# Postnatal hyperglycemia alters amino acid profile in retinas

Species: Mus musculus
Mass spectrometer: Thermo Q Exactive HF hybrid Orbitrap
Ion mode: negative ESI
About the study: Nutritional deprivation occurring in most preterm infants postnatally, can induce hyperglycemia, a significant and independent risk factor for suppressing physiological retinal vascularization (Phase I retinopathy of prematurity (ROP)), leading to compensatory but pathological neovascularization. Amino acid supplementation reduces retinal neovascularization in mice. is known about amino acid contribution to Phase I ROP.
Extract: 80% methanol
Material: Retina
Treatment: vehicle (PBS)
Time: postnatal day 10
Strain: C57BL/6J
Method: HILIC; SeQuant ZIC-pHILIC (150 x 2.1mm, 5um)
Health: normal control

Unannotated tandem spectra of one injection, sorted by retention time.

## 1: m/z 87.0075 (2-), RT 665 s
51.308 ... 19 | 53.379 ... 19 | 54.094 ... 19 | 56.567 ... 20 | 59.210 ... 19 |
59.668 ... 19 | 61.500 ... 18 | 64.960 ... 21 | 68.828 ... 19 | 69.837 ... 21 |
69.843 ... 19 | 73.122 ... 18 | 73.405 ... 19 | 80.310 ... 20 | 80.795 ... 21 |
80.830 ... 21 | 81.423 ... 18 | 82.652 ... 21 | 87.007 ... 100 | 95.882 ... 21 |
97.391 ... 19 | 100.016 ... 19

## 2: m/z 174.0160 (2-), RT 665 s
56.565 ... 39 | 60.204 ... 38 | 174.016 ... 100

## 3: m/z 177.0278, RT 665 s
59.013 ... 18 | 61.017 ... 11 | 71.013 ... 28 | 72.016 ... 5 | 73.017 ... 15 |
87.007 ... 38 | 88.011 ... 5 | 89.012 ... 37 | 115.003 ... 48 | 116.006 ... 11 |
117.007 ... 100 | 177.028 ... 68

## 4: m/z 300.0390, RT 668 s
79.956 ... 35 | 87.008 ... 7 | 115.003 ... 7 | 124.006 ... 100 | 175.024 ... 48

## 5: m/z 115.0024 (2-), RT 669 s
59.013 ... 15 | 78.531 ... 8 | 87.008 ... 100 | 106.712 ... 8

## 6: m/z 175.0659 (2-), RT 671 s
59.013 ... 22 | 71.013 ... 29 | 87.008 ... 49 | 115.003 ... 100

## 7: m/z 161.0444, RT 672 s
57.033 ... 85 | 59.013 ... 25 | 62.054 ... 5 | 69.900 ... 4 | 98.109 ... 5 |
99.044 ... 100 | 101.023 ... 32 | 161.045 ... 30

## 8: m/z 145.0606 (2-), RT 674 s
58.029 ... 11 | 59.810 ... 8 | 63.245 ... 6 | 74.024 ... 22 | 84.044 ... 35 |
97.039 ... 6 | 101.071 ... 17 | 109.039 ... 57 | 125.035 ... 14 | 127.050 ... 100 |
128.034 ... 43 | 130.622 ... 6 | 145.061 ... 88 | 146.961 ... 6 | 153.834 ... 6 |
157.134 ... 6

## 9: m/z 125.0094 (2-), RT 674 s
79.956 ... 100 | 80.956 ... 31 | 125.010 ... 74

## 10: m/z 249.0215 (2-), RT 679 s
79.956 ... 26 | 124.006 ... 100

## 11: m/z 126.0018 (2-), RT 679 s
81.952 ... 100 | 81.960 ... 13 | 126.002 ... 77

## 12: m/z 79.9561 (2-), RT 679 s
62.747 ... 1 | 79.956 ... 100 | 87.999 ... 1

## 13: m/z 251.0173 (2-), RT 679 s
79.956 ... 30 | 81.952 ... 27 | 124.006 ... 100 | 126.002 ... 78 | 126.011 ... 10 |
212.682 ... 18

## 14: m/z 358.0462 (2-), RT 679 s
60.012 ... 3 | 83.012 ... 5 | 87.007 ... 3 | 95.012 ... 4 | 139.003 ... 6 |
157.013 ... 5 | 175.023 ... 4 | 200.024 ... 54 | 212.663 ... 7 | 212.690 ... 14 |
218.035 ... 3 | 340.037 ... 3 | 358.046 ... 100

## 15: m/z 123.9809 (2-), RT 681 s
79.956 ... 100

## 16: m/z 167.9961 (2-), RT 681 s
79.956 ... 31 | 124.006 ... 100

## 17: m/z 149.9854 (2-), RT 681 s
58.267 ... 4 | 72.405 ... 4 | 88.382 ... 4 | 100.564 ... 5 | 109.587 ... 4 |
112.992 ... 4 | 123.354 ... 4 | 149.986 ... 100 | 151.713 ... 4

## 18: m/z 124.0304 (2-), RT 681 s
79.956 ... 100

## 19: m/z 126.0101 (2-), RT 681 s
81.952 ... 100 | 81.960 ... 14

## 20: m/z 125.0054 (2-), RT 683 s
79.956 ... 100 | 80.956 ... 29

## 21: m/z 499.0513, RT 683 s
79.956 ... 23 | 124.006 ... 100 | 249.022 ... 66 | 374.036 ... 10

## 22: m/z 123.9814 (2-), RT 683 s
79.956 ... 100

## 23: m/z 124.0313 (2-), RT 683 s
79.956 ... 100

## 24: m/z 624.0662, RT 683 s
79.956 ... 21 | 124.006 ... 100 | 249.022 ... 48 | 374.037 ... 27 | 499.051 ... 43

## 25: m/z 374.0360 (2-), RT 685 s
79.956 ... 21 | 124.006 ... 100 | 212.498 ... 33 | 249.022 ... 23

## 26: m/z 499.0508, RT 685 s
79.956 ... 22 | 124.006 ... 100 | 211.951 ... 6 | 249.022 ... 66 | 374.036 ... 9

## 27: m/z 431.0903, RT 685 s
79.956 ... 31 | 124.006 ... 44 | 128.034 ... 8 | 143.045 ... 11 | 160.006 ... 5 |
179.045 ... 5 | 210.087 ... 5 | 254.078 ... 7 | 272.088 ... 8 | 306.076 ... 100

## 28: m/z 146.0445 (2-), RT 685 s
52.000 ... 9 | 67.135 ... 10 | 102.055 ... 100 | 102.832 ... 11 | 103.127 ... 10 |
115.442 ... 12 | 128.034 ... 61 | 128.054 ... 25 | 146.045 ... 39

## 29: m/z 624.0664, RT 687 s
79.956 ... 18 | 124.006 ... 100 | 249.022 ... 46 | 374.036 ... 25 | 499.052 ... 41

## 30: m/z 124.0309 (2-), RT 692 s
79.956 ... 100

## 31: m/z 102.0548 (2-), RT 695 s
62.262 ... 8 | 65.143 ... 7 | 84.891 ... 8 | 93.885 ... 6 | 102.055 ... 100

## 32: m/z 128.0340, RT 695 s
51.309 ... 5 | 58.741 ... 5 | 62.454 ... 5 | 69.352 ... 6 | 74.176 ... 5 |
92.254 ... 5 | 128.034 ... 100

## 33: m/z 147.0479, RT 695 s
102.055 ... 28 | 103.058 ... 100 | 129.038 ... 67 | 133.889 ... 5 | 147.048 ... 30

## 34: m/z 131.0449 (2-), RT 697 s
58.029 ... 16 | 70.029 ... 34 | 71.024 ... 15 | 72.008 ... 22 | 72.718 ... 10 |
95.024 ... 20 | 113.034 ... 57 | 114.018 ... 100 | 131.045 ... 16

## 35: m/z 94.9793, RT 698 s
76.969 ... 100 | 94.979 ... 25

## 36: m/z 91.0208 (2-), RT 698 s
59.966 ... 14 | 74.990 ... 100 | 75.961 ... 5 | 91.021 ... 8 | 93.000 ... 42

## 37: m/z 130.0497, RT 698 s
58.029 ... 100 | 68.491 ... 11 | 71.606 ... 10 | 73.444 ... 11 | 77.939 ... 11 |
88.039 ... 93 | 88.385 ... 12

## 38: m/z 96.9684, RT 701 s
78.958 ... 100 | 96.969 ... 11

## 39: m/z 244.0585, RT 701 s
60.992 ... 62 | 78.958 ... 85 | 95.961 ... 25 | 96.968 ... 100 | 122.984 ... 14 |
152.010 ... 7

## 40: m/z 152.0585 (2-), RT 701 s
78.958 ... 16 | 96.968 ... 10 | 107.065 ... 100 | 134.048 ... 61 | 152.059 ... 48

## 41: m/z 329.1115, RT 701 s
102.055 ... 12 | 128.034 ... 11 | 146.045 ... 100 | 213.061 ... 23

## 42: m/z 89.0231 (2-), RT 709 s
53.506 ... 10 | 54.432 ... 9 | 60.886 ... 11 | 62.066 ... 9 | 89.023 ... 100

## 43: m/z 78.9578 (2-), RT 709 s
78.958 ... 100 | 83.117 ... 1 | 84.223 ... 1

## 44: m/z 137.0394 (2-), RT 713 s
55.584 ... 7 | 61.955 ... 7 | 69.856 ... 8 | 74.023 ... 20 | 75.537 ... 7 |
80.386 ... 7 | 92.046 ... 100 | 95.773 ... 7 | 97.281 ... 8 | 115.446 ... 8 |
119.016 ... 34 | 120.557 ... 8 | 123.357 ... 7 | 137.040 ... 40 | 154.355 ... 7 |
159.996 ... 9

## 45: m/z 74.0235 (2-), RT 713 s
62.847 ... 2 | 74.024 ... 100 | 82.449 ... 2 | 88.787 ... 2

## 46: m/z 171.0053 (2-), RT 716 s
78.958 ... 100 | 96.968 ... 4 | 171.006 ... 16

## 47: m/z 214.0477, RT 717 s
78.958 ... 94 | 140.011 ... 62 | 152.995 ... 19 | 214.048 ... 100

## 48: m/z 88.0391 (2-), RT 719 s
51.306 ... 5 | 56.206 ... 5 | 56.566 ... 6 | 56.842 ... 5 | 63.124 ... 6 |
66.541 ... 5 | 67.247 ... 5 | 81.431 ... 5 | 88.039 ... 100 | 97.380 ... 5

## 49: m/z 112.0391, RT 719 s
63.396 ... 24 | 68.049 ... 100 | 68.379 ... 26 | 80.807 ... 27 | 81.610 ... 30 |
94.196 ... 26 | 95.307 ... 26 | 100.557 ... 26

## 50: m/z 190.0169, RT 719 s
68.049 ... 22 | 112.039 ... 100

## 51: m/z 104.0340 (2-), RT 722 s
60.566 ... 8 | 72.008 ... 50 | 74.024 ... 100 | 82.374 ... 7 | 104.034 ... 32 |
106.473 ... 6

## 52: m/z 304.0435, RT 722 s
78.958 ... 56 | 132.030 ... 5 | 171.006 ... 100

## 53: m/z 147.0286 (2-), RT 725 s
58.300 ... 18 | 61.102 ... 15 | 69.833 ... 17 | 85.028 ... 49 | 101.023 ... 25 |
103.039 ... 26 | 127.789 ... 17 | 129.018 ... 100 | 133.819 ... 19 | 147.029 ... 20

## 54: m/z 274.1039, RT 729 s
82.029 ... 5 | 84.044 ... 5 | 109.040 ... 4 | 127.050 ... 18 | 128.034 ... 100 |
145.061 ... 93 | 194.093 ... 8 | 210.973 ... 9 | 210.999 ... 15 | 212.102 ... 4 |
238.083 ... 28 | 256.094 ... 32 | 274.104 ... 26

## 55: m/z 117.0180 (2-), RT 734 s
73.028 ... 100 | 99.008 ... 11 | 117.018 ... 16

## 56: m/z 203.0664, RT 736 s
74.024 ... 43 | 128.034 ... 100 | 136.093 ... 6 | 141.066 ... 53 | 167.045 ... 12 |
185.056 ... 74 | 186.994 ... 8

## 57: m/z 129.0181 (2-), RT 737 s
54.751 ... 27 | 68.536 ... 26 | 85.028 ... 100 | 101.023 ... 43 | 114.636 ... 29 |
126.833 ... 27 | 129.018 ... 47 | 135.045 ... 30

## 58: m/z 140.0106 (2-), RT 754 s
78.958 ... 100 | 140.011 ... 4

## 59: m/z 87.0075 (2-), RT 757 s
73.461 ... 22 | 87.008 ... 100

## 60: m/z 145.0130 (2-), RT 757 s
53.477 ... 41 | 56.567 ... 52 | 57.579 ... 48 | 70.854 ... 48 | 72.027 ... 40 |
82.914 ... 43 | 83.151 ... 45 | 84.177 ... 48 | 101.023 ... 100 | 140.233 ... 45

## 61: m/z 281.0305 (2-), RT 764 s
78.958 ... 76 | 140.011 ... 100 | 213.852 ... 17

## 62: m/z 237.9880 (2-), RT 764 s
78.958 ... 100 | 96.968 ... 78 | 140.011 ... 63 | 214.816 ... 12

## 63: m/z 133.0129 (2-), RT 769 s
71.013 ... 60 | 72.992 ... 13 | 89.023 ... 7 | 115.002 ... 100 | 133.013 ... 36
